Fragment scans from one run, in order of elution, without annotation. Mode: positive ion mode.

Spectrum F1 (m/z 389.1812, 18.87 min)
mass;Relative
105.069;1000
106.073;825
389.181;250
281.050;169
107.077;153
371.248;122
121.062;105
122.066;94
353.272;78
353.247;66
77.042;66
119.046;59
301.144;51
223.068;49
356.070;42
335.235;36
69.037;32
148.071;30
223.052;29
107.086;29
131.060;28
333.192;27
145.046;24
80.060;22
129.051;17
283.103;16
121.077;16
120.048;16
79.053;13
149.070;12
147.062;12

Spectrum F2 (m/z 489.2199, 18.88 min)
mass;Relative
105.070;1000
249.114;406
443.096;353
441.097;222
119.050;197
229.081;79
165.128;76
323.030;65
441.072;61
329.223;53
81.038;51
194.993;46
413.086;46
489.215;41
333.174;40
111.049;31
191.067;30
369.181;28
323.045;26
102.089;22
102.128;22
195.002;20
185.103;20
121.067;16
69.037;12
103.057;11
202.994;10

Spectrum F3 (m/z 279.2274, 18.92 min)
mass;Relative
149.022;1000
279.229;187
205.084;105
219.144;40
221.152;27
201.045;25
261.220;22
272.300;16
261.187;13
187.150;11
149.097;10

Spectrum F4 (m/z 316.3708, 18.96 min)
mass;Relative
106.087;1000
298.310;538
88.077;298

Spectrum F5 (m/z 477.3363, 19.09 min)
mass;Relative
376.255;1000
431.177;276
102.128;266
102.091;229
60.046;153
398.232;125
436.163;105
398.251;85
430.192;81
463.156;73
463.184;40
433.194;39
369.160;36
424.316;31
263.059;30
395.227;30
414.200;28
293.201;26
441.806;24
413.093;23
221.165;22
377.279;22
364.730;22
463.207;16
459.287;16
133.066;13
353.206;12
102.068;11
101.075;11

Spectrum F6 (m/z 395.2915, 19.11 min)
mass;Relative
378.265;1000
377.266;111
337.217;36
259.163;28
302.190;10

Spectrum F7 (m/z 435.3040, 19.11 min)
mass;Relative
376.258;1000
435.305;240
60.057;221
337.233;113
389.227;45
353.202;43

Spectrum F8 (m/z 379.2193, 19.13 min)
mass;Relative
341.206;1000
359.216;743
323.197;476
379.220;124
321.177;106
339.214;92
338.222;81
361.198;73
305.198;55
361.254;52
371.166;43
343.207;41
303.186;38
297.179;38
291.169;38
239.100;34
361.225;31
241.126;31
353.208;28
343.198;27
315.146;26
296.192;25
278.075;25
343.226;24
109.105;23
231.076;22
223.108;22
370.231;21
361.147;21
297.243;19
222.117;16
205.069;16
185.052;15
361.167;14
354.216;14
338.239;14

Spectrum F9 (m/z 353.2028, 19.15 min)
mass;Relative
353.200;1000
223.098;130
281.102;122
335.184;30
317.200;26
335.217;25
55.020;16
335.255;15
317.170;11
169.055;6
83.051;6
81.071;6
137.053;6

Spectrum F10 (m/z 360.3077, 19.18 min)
mass;Relative
342.210;1000
324.199;931
272.269;333
298.320;308
240.107;197
353.191;159
279.237;118
319.090;109
332.235;103
307.224;99
271.116;93
322.192;93
268.095;92
258.111;91
324.007;76
302.229;74
273.102;70
256.130;68
324.024;68
298.290;65
223.105;63
239.107;58
324.221;51
324.242;51
281.249;47
254.290;45
229.216;43
170.159;37
271.270;31

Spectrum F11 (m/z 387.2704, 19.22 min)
mass;Relative
331.130;1000
105.069;212
387.271;147
175.014;73
275.066;54
231.077;36
369.261;33
295.225;32
277.217;27
121.064;14

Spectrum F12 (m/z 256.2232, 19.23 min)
mass;Relative
256.224;1000
203.178;546
221.188;361
239.205;356
147.114;232
95.085;150
179.175;137
125.094;86
239.191;79
238.079;79
81.072;23

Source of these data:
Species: Aspergillus sydowii
MS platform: TripleTOF 5600
Study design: Aspergillus sydowii was grown at optimal (1 M) and saturated (5.13 M) NaCl to study the metabolome under hypersaline stress. Culture supernatants were compared with their matching salt media controls without the fungus.
Time: 4 days
Method: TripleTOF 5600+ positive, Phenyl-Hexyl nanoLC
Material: culture supernatant
Strain: EXF-12860
Treatment: 5.13 M NaCl
Study: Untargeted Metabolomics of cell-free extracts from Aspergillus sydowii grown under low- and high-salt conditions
